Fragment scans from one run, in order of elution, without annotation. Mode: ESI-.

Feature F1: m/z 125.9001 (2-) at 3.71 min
Peak m/z  norm. int. (%)
60.0834  1
60.1698  1
60.6086  1
81.9426  1
83.1702  1
83.9274  1
110.5509  1
117.2778  1
122.0000  1
125.8998  100
131.6326  1
137.7733  1

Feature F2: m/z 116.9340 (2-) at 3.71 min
Peak m/z  norm. int. (%)
99.9257  100

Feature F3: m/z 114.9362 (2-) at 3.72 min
Peak m/z  norm. int. (%)
71.0134  10
97.9312  6
114.9361  100

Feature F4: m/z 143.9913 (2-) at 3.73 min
Peak m/z  norm. int. (%)
61.9878  100
101.9242  4

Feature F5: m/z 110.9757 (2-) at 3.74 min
Peak m/z  norm. int. (%)
79.9570  9
80.9649  1
95.9522  2
110.9757  100

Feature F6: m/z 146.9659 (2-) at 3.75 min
Peak m/z  norm. int. (%)
61.9878  100

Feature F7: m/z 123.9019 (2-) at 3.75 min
Peak m/z  norm. int. (%)
123.9020  100
123.9344  1
124.0076  1

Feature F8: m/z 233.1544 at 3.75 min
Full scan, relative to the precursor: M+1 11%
Peak m/z  norm. int. (%)
233.1546  100

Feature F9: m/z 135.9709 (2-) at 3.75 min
Peak m/z  norm. int. (%)
55.8306  1
57.4435  1
59.3693  1
65.4046  1
72.4584  1
72.7146  1
77.7670  1
78.7860  1
80.9648  6
93.2917  1
100.5209  1
105.9604  4
109.9420  16
135.9710  100

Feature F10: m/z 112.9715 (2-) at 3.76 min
Peak m/z  norm. int. (%)
68.9953  20
81.9528  8
82.9607  1
97.9480  2
112.9716  100

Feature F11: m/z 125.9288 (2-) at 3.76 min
Peak m/z  norm. int. (%)
55.8352  1
65.9860  1
78.1697  1
82.4986  1
84.1170  1
90.2448  1
95.0186  1
125.9289  100

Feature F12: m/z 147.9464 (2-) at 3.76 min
Peak m/z  norm. int. (%)
103.9567  100
147.9466  7

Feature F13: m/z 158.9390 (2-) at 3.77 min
Peak m/z  norm. int. (%)
99.9257  14
114.9202  9
114.9492  54
116.9285  100
123.9020  93
158.9390  41

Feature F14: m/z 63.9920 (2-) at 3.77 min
Peak m/z  norm. int. (%)
63.9619  2
63.9921  100

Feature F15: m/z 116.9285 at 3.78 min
Peak m/z  norm. int. (%)
99.9257  11
116.9285  100

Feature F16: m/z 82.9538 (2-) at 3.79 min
Peak m/z  norm. int. (%)
66.9587  4
82.9538  100

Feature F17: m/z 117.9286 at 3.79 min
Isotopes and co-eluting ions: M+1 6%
Peak m/z  norm. int. (%)
100.9259  9
117.9287  100

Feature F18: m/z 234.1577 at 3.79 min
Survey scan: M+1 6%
Peak m/z  norm. int. (%)
234.1580  100

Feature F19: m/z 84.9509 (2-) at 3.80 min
Peak m/z  norm. int. (%)
68.9558  3
84.9509  100

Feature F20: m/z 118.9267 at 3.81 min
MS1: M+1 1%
Peak m/z  norm. int. (%)
76.9698  1
101.9240  9
101.9299  3
118.9268  100

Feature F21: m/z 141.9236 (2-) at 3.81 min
Peak m/z  norm. int. (%)
59.0133  8
60.0166  15
99.9257  100
109.9339  75
117.7387  3
141.9238  28

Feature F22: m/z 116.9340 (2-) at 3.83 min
Peak m/z  norm. int. (%)
99.9257  100

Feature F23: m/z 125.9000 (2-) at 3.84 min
Peak m/z  norm. int. (%)
51.0045  1
56.2246  1
62.2084  1
64.7424  1
73.8163  1
76.3457  1
95.4523  1
99.5522  1
107.2175  1
108.2493  1
114.7084  1
117.8477  1
125.8998  100
136.3168  1
136.9739  1

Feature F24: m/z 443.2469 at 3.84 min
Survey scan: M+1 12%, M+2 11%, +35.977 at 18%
Peak m/z  norm. int. (%)
359.1535  100
427.2160  48

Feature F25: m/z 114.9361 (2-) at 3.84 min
Peak m/z  norm. int. (%)
71.0134  8
97.9312  7
114.9361  100

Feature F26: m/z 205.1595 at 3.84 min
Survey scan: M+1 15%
Peak m/z  norm. int. (%)
205.1598  100

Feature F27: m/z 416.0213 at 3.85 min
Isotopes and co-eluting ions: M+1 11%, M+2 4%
Peak m/z  norm. int. (%)
59.0133  100
271.1026  3
377.2534  3

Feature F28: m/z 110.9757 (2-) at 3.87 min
Peak m/z  norm. int. (%)
79.9570  9
80.9649  1
95.9522  2
110.9757  100

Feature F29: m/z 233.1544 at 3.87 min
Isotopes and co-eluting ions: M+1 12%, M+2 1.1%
Peak m/z  norm. int. (%)
232.9787  1
233.1546  100
233.1903  4

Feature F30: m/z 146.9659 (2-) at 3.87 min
Peak m/z  norm. int. (%)
61.9878  100

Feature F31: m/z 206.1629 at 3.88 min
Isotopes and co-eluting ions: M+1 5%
Peak m/z  norm. int. (%)
206.1631  100

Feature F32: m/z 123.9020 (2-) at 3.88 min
Peak m/z  norm. int. (%)
123.9020  100
123.9346  1
124.0075  1

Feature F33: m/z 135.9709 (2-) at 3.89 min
Peak m/z  norm. int. (%)
50.0088  1
51.9397  1
56.2622  1
60.2610  1
65.5645  1
69.8153  1
71.7450  1
80.9649  7
87.1587  1
87.8214  1
105.7653  1
105.9603  1
106.8263  1
109.9420  20
120.8192  1
125.4349  1
127.9226  1
135.9710  100
148.5040  1
153.8068  1

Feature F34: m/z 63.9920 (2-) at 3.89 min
Peak m/z  norm. int. (%)
63.9620  1
63.9921  100

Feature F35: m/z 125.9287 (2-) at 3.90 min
Peak m/z  norm. int. (%)
64.3666  2
92.1244  1
120.6985  2
125.9289  100

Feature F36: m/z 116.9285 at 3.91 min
Peak m/z  norm. int. (%)
99.9258  11
116.9285  100

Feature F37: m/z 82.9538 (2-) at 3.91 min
Peak m/z  norm. int. (%)
66.9587  4
82.9539  100

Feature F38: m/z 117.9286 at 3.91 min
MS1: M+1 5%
Peak m/z  norm. int. (%)
100.9259  10
117.9287  100

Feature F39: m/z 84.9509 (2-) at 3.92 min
Peak m/z  norm. int. (%)
68.9558  3
84.9510  100

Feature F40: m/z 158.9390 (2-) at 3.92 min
Peak m/z  norm. int. (%)
99.9258  13
114.9493  43
116.9286  100
123.9021  93
158.9391  35

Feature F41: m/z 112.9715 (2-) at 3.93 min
Peak m/z  norm. int. (%)
68.9953  24
77.2959  1
81.9528  10
82.7566  1
82.9605  1
86.8414  1
97.9480  2
106.4471  1
112.9716  100
130.9382  1

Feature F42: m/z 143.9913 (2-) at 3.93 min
Peak m/z  norm. int. (%)
61.9878  100

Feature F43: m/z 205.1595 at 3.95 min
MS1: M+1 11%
Peak m/z  norm. int. (%)
205.1598  100

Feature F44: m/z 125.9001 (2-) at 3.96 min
Peak m/z  norm. int. (%)
80.7500  1
83.1274  1
101.7718  1
117.4592  1
125.8998  100

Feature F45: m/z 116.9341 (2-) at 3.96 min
Peak m/z  norm. int. (%)
99.9258  100

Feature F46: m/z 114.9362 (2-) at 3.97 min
Peak m/z  norm. int. (%)
71.0134  7
71.0497  1
97.9314  7
114.9361  100

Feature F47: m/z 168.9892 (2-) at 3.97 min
Peak m/z  norm. int. (%)
50.9609  4
52.9807  4
64.1789  4
64.5952  4
77.0621  5
77.7433  4
81.5268  4
82.4324  4
84.3711  4
96.4057  4
100.2355  4
124.8752  4
134.8651  21
143.8642  5
168.9894  100

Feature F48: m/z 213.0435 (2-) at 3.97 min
Peak m/z  norm. int. (%)
70.7258  1
74.0138  1
75.5639  1
96.9600  41
114.9362  2
136.7219  2
140.6829  2
146.0533  2
150.9211  13
151.4216  1
161.8703  1
166.5732  1
168.9893  2
181.0177  2
197.9916  2
204.2884  2
213.0439  100

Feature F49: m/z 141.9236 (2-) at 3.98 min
Peak m/z  norm. int. (%)
60.0166  6
99.9257  100
109.9339  59
141.9237  31

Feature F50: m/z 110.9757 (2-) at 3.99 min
Peak m/z  norm. int. (%)
79.9570  9
80.9649  1
95.9521  2
110.9757  100

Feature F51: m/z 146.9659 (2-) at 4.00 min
Peak m/z  norm. int. (%)
61.9878  100

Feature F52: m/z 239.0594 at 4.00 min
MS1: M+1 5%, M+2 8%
Peak m/z  norm. int. (%)
91.0219  10
223.0283  100

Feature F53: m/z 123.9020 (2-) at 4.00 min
Peak m/z  norm. int. (%)
123.9020  100
123.9342  2

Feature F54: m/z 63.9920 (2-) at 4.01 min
Peak m/z  norm. int. (%)
63.9619  1
63.9921  100

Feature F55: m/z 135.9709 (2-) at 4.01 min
Peak m/z  norm. int. (%)
57.5804  1
58.2729  1
62.1425  1
62.2922  1
65.0719  1
66.5415  1
72.9967  1
76.4206  1
76.9597  1
80.9649  6
94.4091  1
100.5120  1
105.9605  1
109.9420  17
121.9863  1
123.8558  1
125.8578  1
129.0995  1
135.9710  100

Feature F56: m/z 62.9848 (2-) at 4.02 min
Peak m/z  norm. int. (%)
62.9849  100
62.9920  33

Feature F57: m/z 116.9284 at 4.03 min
Peak m/z  norm. int. (%)
99.9258  11
116.9285  100

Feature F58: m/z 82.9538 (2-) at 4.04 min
Peak m/z  norm. int. (%)
66.9587  4
82.9539  100

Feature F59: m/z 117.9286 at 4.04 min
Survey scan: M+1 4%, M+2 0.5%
Peak m/z  norm. int. (%)
100.9259  9
117.9287  100

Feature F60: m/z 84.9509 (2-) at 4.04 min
Peak m/z  norm. int. (%)
68.9558  4
84.9510  100

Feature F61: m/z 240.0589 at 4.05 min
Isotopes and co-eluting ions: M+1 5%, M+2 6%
Peak m/z  norm. int. (%)
91.0219  7
223.0282  8
224.0280  100

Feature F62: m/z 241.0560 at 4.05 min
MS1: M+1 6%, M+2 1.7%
Peak m/z  norm. int. (%)
91.0219  6
93.0188  4
225.0247  100

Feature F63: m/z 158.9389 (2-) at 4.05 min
Peak m/z  norm. int. (%)
99.9258  11
114.9205  4
114.9493  50
116.9285  99
123.9020  100
158.9392  29

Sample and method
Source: Mus musculus
Instrument: Thermo Exactive Plus Orbitrap
Method: HILIC, negative mode
Genotype: wild type
Material: bone marrow-derived macrophages
Time: 9 h
Treatment: cystine starvation plus LPS
This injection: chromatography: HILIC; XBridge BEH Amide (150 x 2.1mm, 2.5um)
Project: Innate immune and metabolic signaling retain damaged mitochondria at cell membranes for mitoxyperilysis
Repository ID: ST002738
